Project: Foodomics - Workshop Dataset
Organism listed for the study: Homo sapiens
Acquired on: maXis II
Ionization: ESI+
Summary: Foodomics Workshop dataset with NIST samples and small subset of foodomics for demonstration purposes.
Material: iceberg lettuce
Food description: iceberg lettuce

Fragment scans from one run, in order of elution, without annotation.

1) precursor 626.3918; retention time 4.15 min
peaks = [(624.0333, 28), (623.0314, 100), (622.0333, 3), (559.0210, 4), (542.0075, 2), (541.0077, 12), (540.0087, 2), (478.9901, 3), (477.9874, 2), (476.9867, 2), (475.9919, 1), (456.9907, 2), (413.9765, 2), (413.2410, 1), (394.9759, 1), (393.9713, 1), (351.9588, 1), (331.9515, 2)]

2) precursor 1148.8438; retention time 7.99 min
peaks = [(782.5573, 7), (781.5544, 32), (780.5511, 71), (760.5748, 8), (759.5771, 20), (758.5698, 42), (722.4860, 6), (721.4772, 20), (599.4890, 2), (598.4922, 3), (597.4826, 11), (575.5003, 6), (502.3178, 2), (185.0728, 2), (184.0722, 100), (146.9788, 8)]

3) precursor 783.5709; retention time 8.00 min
peaks = [(783.5716, 5), (781.5574, 30), (780.5524, 51), (723.4841, 6), (722.4827, 14), (721.4799, 30), (599.4943, 4), (598.4870, 14), (597.4858, 32), (577.5076, 2), (576.5051, 9), (575.5041, 17), (502.3287, 4), (478.3243, 2), (465.2363, 3), (239.2353, 2), (185.0756, 6), (184.0716, 100), (164.9910, 2), (146.9796, 42), (95.0845, 1), (86.0950, 6)]

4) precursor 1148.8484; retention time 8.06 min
peaks = [(782.5563, 10), (781.5551, 29), (780.5516, 73), (760.5742, 8), (759.5748, 24), (758.5723, 39), (754.5295, 2), (723.4717, 2), (722.4802, 6), (721.4769, 20), (598.4822, 5), (597.4873, 11), (576.5068, 2), (575.4985, 3), (185.0737, 4), (184.0716, 100), (146.9808, 8)]

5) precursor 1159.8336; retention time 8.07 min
peaks = [(1157.8357, 3), (1157.3325, 5), (1156.8263, 8), (1156.3243, 6), (804.5555, 3), (783.5596, 3), (782.5571, 12), (781.5555, 42), (780.5525, 100), (778.0355, 4), (759.5702, 5), (758.5718, 8), (723.4907, 4), (722.4830, 14), (721.4770, 26), (598.4850, 4), (597.4843, 15), (575.5005, 8), (502.3268, 4), (184.0707, 19), (146.9801, 16), (86.0946, 3)]

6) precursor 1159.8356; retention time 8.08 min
peaks = [(1157.3431, 5), (1156.8295, 6), (1156.3240, 3), (783.5719, 3), (782.5576, 14), (781.5571, 36), (780.5541, 100), (778.0396, 3), (777.5495, 3), (759.5731, 3), (758.5698, 7), (723.4823, 3), (722.4814, 11), (721.4770, 34), (598.4937, 7), (597.4836, 17), (576.5062, 5), (575.5021, 11), (502.3284, 6), (184.0717, 24), (146.9796, 13), (86.0956, 3)]

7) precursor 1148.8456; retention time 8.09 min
peaks = [(783.5511, 2), (782.5576, 10), (781.5536, 23), (780.5526, 57), (760.5760, 7), (759.5748, 19), (758.5704, 42), (722.4799, 5), (721.4803, 20), (599.4937, 1), (598.4946, 4), (597.4860, 9), (576.5047, 2), (575.4941, 3), (502.3238, 2), (185.0747, 7), (184.0710, 100), (146.9791, 7), (86.0951, 2)]

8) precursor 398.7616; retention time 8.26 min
peaks = [(355.2131, 16), (341.1954, 8), (339.2111, 8), (338.2057, 21), (337.2026, 100), (331.2161, 8), (319.1924, 20), (313.2006, 9), (311.2946, 13), (295.1897, 5), (228.9798, 5), (166.0610, 5), (163.0151, 14), (124.9986, 6)]

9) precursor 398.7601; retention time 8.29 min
peaks = [(355.2159, 14), (338.2067, 25), (337.2039, 100), (331.2174, 14), (319.1900, 20), (313.1964, 6), (184.0738, 8), (163.0145, 12), (124.9986, 7)]

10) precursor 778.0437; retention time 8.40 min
peaks = [(723.4824, 6), (722.4824, 34), (721.4783, 97), (599.4921, 5), (598.4868, 27), (597.4855, 89), (577.5096, 3), (576.5051, 14), (575.5034, 46), (524.3085, 2), (502.3293, 5), (478.3294, 6), (465.2392, 7), (441.2358, 2), (385.2739, 3), (263.2354, 3), (184.0717, 68), (164.9897, 5), (146.9798, 100), (124.9977, 2), (95.0851, 2), (86.0963, 6)]

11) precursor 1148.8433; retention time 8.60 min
peaks = [(783.5585, 2), (782.5575, 7), (781.5563, 23), (780.5537, 71), (760.5733, 8), (759.5735, 18), (758.5693, 44), (722.4807, 6), (721.4814, 13), (598.4985, 3), (597.4896, 11), (587.5429, 2), (576.5104, 2), (575.4965, 2), (185.0750, 6), (184.0716, 100), (146.9801, 12)]

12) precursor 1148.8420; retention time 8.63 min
peaks = [(797.6122, 1), (783.5665, 2), (782.5594, 6), (781.5571, 28), (780.5515, 65), (772.5745, 1), (761.5750, 1), (760.5688, 4), (759.5722, 22), (758.5710, 41), (723.4820, 2), (722.4789, 5), (721.4835, 13), (598.4897, 3), (597.4872, 9), (576.5114, 2), (575.4987, 4), (185.0747, 3), (184.0717, 100), (146.9816, 7), (86.0973, 2)]

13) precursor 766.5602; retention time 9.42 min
peaks = [(724.5002, 3), (723.4886, 4), (630.5485, 1), (629.5504, 5), (628.5395, 9), (627.5339, 23), (626.5200, 3), (625.5222, 6), (604.5417, 2), (603.5358, 6), (578.5209, 2), (575.5007, 2), (342.3098, 1), (341.3068, 7), (195.0008, 3), (185.0749, 7), (184.0716, 100), (164.0058, 10), (146.9757, 1), (124.9979, 2), (120.9615, 3), (95.0843, 1)]

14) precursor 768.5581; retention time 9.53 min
peaks = [(768.5526, 3), (766.5411, 8), (724.4880, 2), (723.4963, 5), (630.5522, 5), (629.5469, 15), (628.5372, 10), (627.5358, 24), (626.5228, 5), (625.5164, 7), (604.5347, 3), (603.5326, 7), (342.3103, 2), (341.3048, 6), (195.0018, 2), (185.0739, 6), (184.0715, 100), (164.0069, 9), (146.9824, 2), (124.9982, 2), (120.9644, 4), (95.0845, 2)]

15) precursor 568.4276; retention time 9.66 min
peaks = [(568.4293, 25), (310.3099, 27), (282.2771, 30), (211.1469, 27), (209.1304, 31), (197.1307, 35), (185.1307, 40), (183.1142, 33), (173.1306, 31), (171.1154, 38), (169.0984, 23), (159.1152, 40), (157.0981, 39), (147.1141, 22), (145.0994, 100), (143.0844, 31), (135.1153, 26), (133.0996, 57), (131.0851, 27), (121.0985, 24), (119.0841, 46), (105.0691, 34)]

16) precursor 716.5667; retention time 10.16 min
peaks = [(713.5623, 4), (579.5294, 4), (578.5168, 17), (577.5178, 46), (555.5245, 4), (554.5120, 7), (538.5140, 3), (537.5048, 17), (536.5051, 25), (313.2730, 9), (308.2935, 24), (306.2762, 10), (282.2747, 7), (272.2546, 4), (265.2514, 4), (239.2332, 4), (185.0756, 8), (184.0716, 100), (125.0043, 4)]

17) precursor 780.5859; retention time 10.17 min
peaks = [(724.4949, 2), (723.4942, 7), (639.5762, 2), (637.5542, 1), (600.5024, 2), (599.4973, 6), (578.5232, 2), (577.5170, 4), (392.2930, 2), (388.2932, 2), (387.2890, 7), (185.0738, 4), (184.0715, 100), (146.9799, 10), (124.9975, 1), (86.0951, 2)]

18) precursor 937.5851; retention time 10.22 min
peaks = [(937.5872, 100), (935.7426, 1), (934.5216, 1), (775.5494, 1), (682.3512, 2), (681.3486, 6), (659.3582, 3), (337.2727, 3), (335.2541, 1), (314.2712, 1), (306.9816, 1), (305.9835, 2), (184.0716, 3)]

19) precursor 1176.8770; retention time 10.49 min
peaks = [(834.5911, 4), (833.5889, 9), (832.5857, 24), (812.6094, 4), (811.6116, 8), (810.6013, 17), (784.5767, 5), (783.5728, 20), (782.5703, 49), (774.5116, 3), (773.5047, 9), (762.5925, 4), (761.5931, 16), (760.5848, 34), (724.4988, 4), (723.4976, 12), (650.5168, 3), (599.5025, 7), (577.5240, 3), (185.0754, 6), (184.0713, 100), (146.9808, 8)]

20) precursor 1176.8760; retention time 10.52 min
peaks = [(833.5858, 13), (832.5850, 21), (812.6057, 3), (811.6061, 8), (810.6000, 14), (784.5697, 6), (783.5712, 23), (782.5674, 46), (774.5160, 4), (773.5070, 5), (762.5907, 3), (761.5868, 15), (760.5850, 34), (724.4960, 4), (723.4925, 14), (649.5161, 6), (599.5013, 5), (577.5136, 3), (309.2744, 3), (185.0753, 4), (184.0714, 100), (146.9815, 6)]

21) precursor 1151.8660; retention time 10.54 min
peaks = [(785.5768, 2), (784.5701, 9), (783.5707, 35), (782.5688, 73), (762.5987, 6), (761.5880, 24), (760.5872, 54), (756.5556, 2), (726.5090, 1), (725.4972, 2), (724.4968, 7), (723.4959, 17), (600.5087, 2), (599.4999, 10), (577.5203, 5), (504.3440, 2), (198.0855, 2), (185.0757, 7), (184.0713, 100), (146.9799, 12), (124.9947, 2), (86.0968, 2)]

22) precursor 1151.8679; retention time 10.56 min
peaks = [(785.5769, 2), (784.5712, 10), (783.5702, 30), (782.5685, 67), (774.5998, 2), (763.5996, 2), (762.5972, 6), (761.5909, 23), (760.5876, 48), (756.5422, 2), (725.4948, 2), (724.5000, 6), (723.4938, 14), (600.5076, 4), (599.4987, 8), (578.5174, 1), (577.5199, 6), (198.0854, 2), (185.0751, 7), (184.0715, 100), (146.9796, 8), (86.0981, 2)]

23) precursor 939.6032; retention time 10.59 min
peaks = [(939.6012, 100), (937.7502, 4), (184.0724, 7)]

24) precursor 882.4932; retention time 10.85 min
peaks = [(882.4951, 55), (880.4995, 3), (577.5280, 4), (307.9780, 4), (306.9788, 18), (305.9803, 100), (303.9831, 4), (184.0698, 5)]

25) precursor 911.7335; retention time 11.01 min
peaks = [(911.7327, 100), (909.7177, 4), (782.5724, 2), (655.4915, 6), (631.4957, 3), (337.2330, 11), (184.0719, 4)]

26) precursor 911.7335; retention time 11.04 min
peaks = [(911.7333, 100), (909.6946, 2), (782.5664, 2), (656.4995, 2), (655.4899, 6), (631.4965, 4), (338.2415, 4), (337.2345, 12), (184.0727, 2)]

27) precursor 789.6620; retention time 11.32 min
peaks = [(789.6600, 100), (787.6328, 8), (786.5991, 8), (733.5136, 4), (617.5070, 5), (603.5350, 3), (589.4813, 3), (534.4298, 3), (533.4155, 4), (504.3437, 11), (478.3308, 7), (467.4138, 3), (187.0344, 5), (186.0753, 5), (185.0760, 7), (184.0716, 68), (146.9810, 10)]

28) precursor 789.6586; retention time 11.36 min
peaks = [(789.6590, 100), (787.6524, 8), (787.5946, 4), (786.6054, 6), (786.5574, 3), (727.5072, 3), (533.4149, 4), (504.3434, 7), (493.4267, 4), (489.3934, 4), (478.3342, 7), (468.4091, 3), (324.2541, 3), (323.2532, 7), (187.0359, 8), (185.0735, 5), (184.0715, 78), (146.9805, 7), (124.9980, 3)]

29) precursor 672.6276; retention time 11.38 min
peaks = [(672.6266, 100)]

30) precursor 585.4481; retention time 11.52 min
peaks = [(585.4471, 100), (583.5786, 31), (582.5845, 39), (311.2950, 38), (298.3109, 33)]

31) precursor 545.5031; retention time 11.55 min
peaks = [(545.5022, 100), (298.3523, 7)]

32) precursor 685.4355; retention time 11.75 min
peaks = [(685.4367, 100), (495.4406, 1)]

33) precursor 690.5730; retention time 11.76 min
peaks = [(690.5704, 19), (688.4436, 26), (687.4429, 100), (686.4410, 6), (495.4445, 4), (467.4164, 2), (439.3824, 2), (433.3221, 3), (411.3439, 3), (239.2390, 2)]

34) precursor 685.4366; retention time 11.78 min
peaks = [(685.4363, 100)]

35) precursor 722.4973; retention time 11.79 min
peaks = [(687.4410, 1), (686.4395, 23), (685.4368, 100), (664.4578, 3), (663.4561, 7), (608.3937, 4), (607.3910, 9), (552.3306, 3), (551.3280, 11), (496.2694, 3), (495.2668, 7)]

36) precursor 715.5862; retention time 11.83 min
peaks = [(715.5838, 100), (521.4531, 5), (433.3405, 7), (411.3451, 13), (109.1024, 5)]

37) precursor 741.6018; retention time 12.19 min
peaks = [(741.6021, 100), (459.3422, 7), (438.3674, 5), (437.3611, 13), (184.0706, 12)]

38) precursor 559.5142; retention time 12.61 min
peaks = [(559.5156, 100), (559.3553, 4)]

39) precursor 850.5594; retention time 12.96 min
peaks = [(850.5574, 4), (784.5790, 18), (783.5683, 43), (782.5676, 100), (724.4960, 20), (723.4975, 50), (600.5088, 8), (599.5010, 25), (577.5189, 16), (146.9793, 39)]

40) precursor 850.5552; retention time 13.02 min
peaks = [(785.5777, 3), (784.5811, 12), (783.5701, 59), (782.5690, 100), (725.5000, 4), (724.4999, 18), (723.4944, 36), (601.5159, 3), (600.5020, 9), (599.5043, 27), (578.5234, 5), (577.5175, 7), (146.9802, 34), (86.0944, 5)]

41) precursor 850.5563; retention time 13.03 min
peaks = [(850.5555, 3), (784.5781, 11), (783.5728, 41), (782.5670, 100), (725.5055, 5), (724.4988, 13), (723.4940, 34), (600.5034, 9), (599.4990, 20), (578.5210, 4), (577.5151, 6), (164.9906, 3), (146.9791, 26), (86.0962, 3)]

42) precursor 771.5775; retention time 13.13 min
peaks = [(762.5944, 2), (761.5890, 6), (760.5858, 11), (725.5115, 2), (724.5005, 6), (723.4964, 12), (629.5493, 1), (628.5369, 1), (627.5361, 2), (600.5068, 3), (599.5017, 9), (578.5242, 2), (577.5167, 6), (341.3038, 1), (186.0746, 1), (185.0742, 5), (184.0716, 100), (146.9801, 12), (124.9988, 2), (86.0959, 2)]

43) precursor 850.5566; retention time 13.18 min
peaks = [(784.5767, 8), (783.5704, 25), (782.5640, 60), (724.5093, 12), (723.4954, 25), (600.5066, 11), (599.5004, 8), (577.5201, 18), (560.2622, 6), (506.3545, 5), (505.3491, 21), (504.3436, 100), (479.3272, 10), (478.3293, 44), (467.2490, 5), (419.2520, 5), (295.9689, 12), (293.9764, 28), (277.9652, 13), (275.9688, 26), (184.0701, 8), (146.9788, 23)]
